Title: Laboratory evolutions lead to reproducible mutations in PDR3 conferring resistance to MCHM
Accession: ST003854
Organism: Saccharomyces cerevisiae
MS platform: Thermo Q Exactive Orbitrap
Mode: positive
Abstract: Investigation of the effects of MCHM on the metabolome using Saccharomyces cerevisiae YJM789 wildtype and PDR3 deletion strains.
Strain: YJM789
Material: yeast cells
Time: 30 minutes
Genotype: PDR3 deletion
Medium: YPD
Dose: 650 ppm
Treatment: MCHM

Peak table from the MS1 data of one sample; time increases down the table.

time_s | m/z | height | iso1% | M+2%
48 | 197.129 | 1.4e6 | 12 | -
48 | 72.082 | 1.2e6 | - | -
48 | 118.066 | 1.1e6 | - | -
48 | 129.103 | 7.4e5 | - | -
48 | 221.129 | 6.7e5 | - | -
48 | 163.123 | 5.9e5 | - | -
48 | 231.098 | 5.6e5 | - | -
48 | 128.107 | 5.0e5 | - | -
48 | 440.374 | 3.7e5 | - | -
48 | 536.302 | 3.2e5 | - | -
48 | 123.094 | 3.1e5 | - | -
48 | 103.055 | 3.0e5 | - | -
48 | 191.066 | 2.8e5 | - | -
48 | 221.060 | 2.4e5 | - | -
48 | 360.238 | 1.4e5 | - | -
48 | 106.050 | 1.2e5 | - | -
48 | 332.213 | 9.8e4 | - | -
49 | 148.043 | 1.5e6 | - | -
49 | 181.145 | 6.4e5 | - | -
49 | 57.071 | 3.1e5 | - | -
49 | 280.166 | 2.1e5 | - | -
49 | 275.062 | 2.0e5 | - | -
49 | 205.098 | 1.9e5 | - | -
49 | 192.102 | 1.7e5 | - | -
49 | 233.129 | 1.5e5 | - | -
49 | 355.282 | 1.0e5 | - | -
49 | 289.126 | 9.4e4 | - | -
49 | 272.259 | 9.0e4 | - | -
50 | 341.267 | 1.7e6 | 22 | -
50 | 124.076 | 1.5e6 | - | -
50 | 217.105 | 1.4e6 | 10 | -
50 | 273.167 | 7.9e5 | - | -
50 | 261.131 | 7.0e5 | - | -
50 | 141.102 | 6.8e5 | - | -
50 | 369.298 | 6.3e5 | 22 | -
50 | 236.129 | 5.4e5 | - | -
50 | 181.097 | 3.5e5 | - | -
50 | 122.925 | 3.1e5 | - | -
50 | 147.115 | 3.0e5 | - | -
50 | 87.045 | 2.0e5 | - | -
50 | 295.152 | 1.9e5 | - | -
50 | 149.056 | 1.8e5 | - | -
50 | 156.139 | 1.6e5 | - | -
50 | 311.147 | 1.4e5 | - | -
50 | 311.220 | 1.0e5 | - | -
50 | 498.327 | 1.0e5 | - | -
50 | 542.354 | 9.3e4 | - | -
50 | 137.096 | 8.7e4 | - | -
50 | 262.180 | 7.4e4 | - | -
50 | 202.144 | 2.0e6 | 11 | -
50 | 99.092 | 1.7e6 | - | -
50 | 229.155 | 8.6e5 | - | -
50 | 102.103 | 6.1e5 | - | -
50 | 207.113 | 5.2e5 | - | -
50 | 265.097 | 4.4e5 | - | -
50 | 107.967 | 4.3e5 | - | -
50 | 215.126 | 4.0e5 | - | -
50 | 173.079 | 3.9e5 | - | -
50 | 155.129 | 3.8e5 | - | -
50 | 148.994 | 2.8e5 | - | -
50 | 195.161 | 2.0e5 | - | -
50 | 142.123 | 1.6e5 | - | -
50 | 212.150 | 1.4e5 | - | -
50 | 313.234 | 1.4e5 | - | -
50 | 315.178 | 1.3e5 | - | -
50 | 249.108 | 1.2e5 | - | -
50 | 182.191 | 1.1e5 | - | -
50 | 433.242 | 1.0e5 | - | -
50 | 271.090 | 1.0e5 | - | -
50 | 414.327 | 9.5e4 | - | -
50 | 287.147 | 9.4e4 | - | -
50 | 390.212 | 9.4e4 | - | -
50 | 114.103 | 9.3e4 | - | -
50 | 324.202 | 9.3e4 | - | -
50 | 275.110 | 8.4e4 | - | -
50 | 114.128 | 7.9e4 | - | -
51 | 166.087 | 2.1e6 | 10 | -
51 | 133.076 | 1.5e6 | 9 | -
51 | 124.087 | 8.2e5 | - | -
51 | 229.141 | 1.9e5 | - | -
51 | 352.233 | 1.5e5 | - | -
51 | 383.193 | 1.4e5 | - | -
51 | 199.144 | 1.4e5 | - | -
51 | 189.102 | 1.3e5 | - | -
51 | 406.244 | 7.9e4 | - | -
51 | 157.109 | 7.0e4 | - | -
52 | 241.155 | 7.7e5 | 12 | -
52 | 219.113 | 3.3e5 | - | -
52 | 223.144 | 2.4e5 | - | -
52 | 215.139 | 1.2e5 | - | -
52 | 313.163 | 1.1e5 | - | -
52 | 88.088 | 1.1e5 | - | -
52 | 330.337 | 9.7e4 | - | -
52 | 381.189 | 9.2e4 | - | -
52 | 341.157 | 8.8e4 | - | -
52 | 367.173 | 7.8e4 | - | -
53 | 106.069 | 1.3e6 | - | -
53 | 188.128 | 1.1e6 | 10 | -
53 | 89.043 | 4.0e5 | - | -
53 | 213.103 | 2.5e5 | - | -
53 | 225.124 | 1.6e5 | - | -
53 | 231.084 | 1.1e5 | - | -
53 | 227.139 | 1.1e5 | - | -
53 | 306.264 | 8.2e4 | - | -
53 | 283.167 | 8.0e4 | - | -
53 | 374.254 | 7.4e4 | - | -
53 | 434.275 | 7.2e4 | - | -
54 | 144.081 | 1.0e6 | - | -
54 | 161.108 | 7.9e5 | - | -
54 | 85.077 | 5.4e5 | - | -
54 | 357.177 | 5.1e5 | - | -
54 | 100.088 | 4.3e5 | - | -
54 | 346.223 | 3.3e5 | - | -
54 | 164.093 | 3.3e5 | - | -
54 | 379.159 | 2.6e5 | - | -
54 | 191.082 | 1.3e5 | - | -
54 | 145.076 | 1.2e5 | - | -
54 | 245.100 | 1.2e5 | - | -
54 | 376.233 | 1.2e5 | - | -
54 | 443.225 | 8.6e4 | - | -
54 | 103.070 | 7.4e4 | - | -
54 | 137.071 | 7.5e5 | - | -
54 | 174.124 | 5.5e5 | - | -
54 | 302.306 | 4.5e5 | - | -
54 | 246.207 | 2.7e5 | - | -
54 | 156.113 | 2.5e5 | - | -
54 | 231.113 | 2.0e5 | - | -
54 | 297.102 | 1.9e5 | - | -
54 | 125.071 | 1.6e5 | - | -
54 | 708.512 | 1.4e5 | - | -
54 | 284.124 | 1.4e5 | - | -
54 | 711.393 | 1.4e5 | - | -
54 | 228.098 | 1.2e5 | - | -
54 | 185.129 | 1.1e5 | - | -
54 | 119.061 | 9.8e4 | - | -
54 | 408.259 | 9.2e4 | - | -
54 | 471.221 | 8.6e4 | - | -
54 | 383.204 | 8.5e4 | - | -
54 | 234.016 | 8.2e4 | - | -
54 | 581.256 | 7.3e4 | - | -
55 | 158.154 | 9.8e5 | 13 | -
55 | 191.049 | 6.6e5 | - | -
55 | 201.233 | 1.7e5 | - | -
55 | 211.109 | 1.6e5 | - | -
55 | 161.071 | 1.4e5 | - | -
55 | 167.082 | 1.3e5 | - | -
55 | 318.191 | 1.3e5 | - | -
55 | 404.265 | 1.2e5 | - | -
55 | 74.099 | 1.0e5 | - | -
55 | 340.224 | 1.0e5 | - | -
55 | 385.184 | 9.5e4 | - | -
55 | 546.401 | 9.3e4 | - | -
55 | 362.217 | 9.2e4 | - | -
55 | 200.238 | 7.1e4 | - | -
56 | 172.072 | 1.3e6 | - | -
56 | 184.097 | 8.0e5 | - | -
56 | 194.068 | 4.6e5 | - | -
56 | 252.013 | 4.4e5 | - | -
56 | 258.109 | 2.3e5 | - | -
56 | 152.071 | 2.3e5 | - | -
56 | 177.051 | 2.0e5 | - | -
56 | 194.054 | 1.7e5 | - | -
56 | 300.290 | 1.6e5 | - | -
56 | 254.010 | 1.3e5 | - | -
56 | 154.038 | 1.3e5 | - | -
56 | 448.291 | 1.1e5 | - | -
56 | 336.202 | 1.1e5 | - | -
56 | 358.162 | 9.1e4 | - | -
56 | 139.076 | 9.0e4 | - | -
56 | 155.107 | 8.2e4 | - | -
56 | 418.146 | 7.7e4 | - | -
57 | 128.082 | 2.1e6 | 5 | -
57 | 81.034 | 1.0e6 | - | -
57 | 164.057 | 9.4e5 | - | -
57 | 274.274 | 5.2e5 | 20 | -
57 | 90.092 | 4.1e5 | - | -
57 | 141.999 | 3.5e5 | - | -
57 | 205.098 | 3.3e5 | - | -
57 | 98.061 | 2.9e5 | - | -
57 | 261.091 | 2.3e5 | - | -
57 | 258.170 | 1.9e5 | - | -
57 | 186.039 | 1.9e5 | - | -
57 | 146.093 | 1.4e5 | - | -
57 | 158.118 | 1.4e5 | - | -
57 | 151.087 | 1.3e5 | - | -
57 | 283.073 | 1.2e5 | - | -
58 | 282.120 | 1.2e6 | 10 | -
58 | 460.270 | 5.3e5 | 34 | -
58 | 210.113 | 4.6e5 | - | -
58 | 247.093 | 1.4e5 | - | -
58 | 602.463 | 1.1e5 | - | -
58 | 134.118 | 1.1e5 | - | -
58 | 378.249 | 8.3e4 | - | -
58 | 259.093 | 1.3e6 | - | -
58 | 96.045 | 5.5e5 | - | -
58 | 169.097 | 4.8e5 | - | -
58 | 205.065 | 4.0e5 | - | -
58 | 303.057 | 1.8e5 | - | -
58 | 220.101 | 1.6e5 | - | -
58 | 272.161 | 1.3e5 | - | -
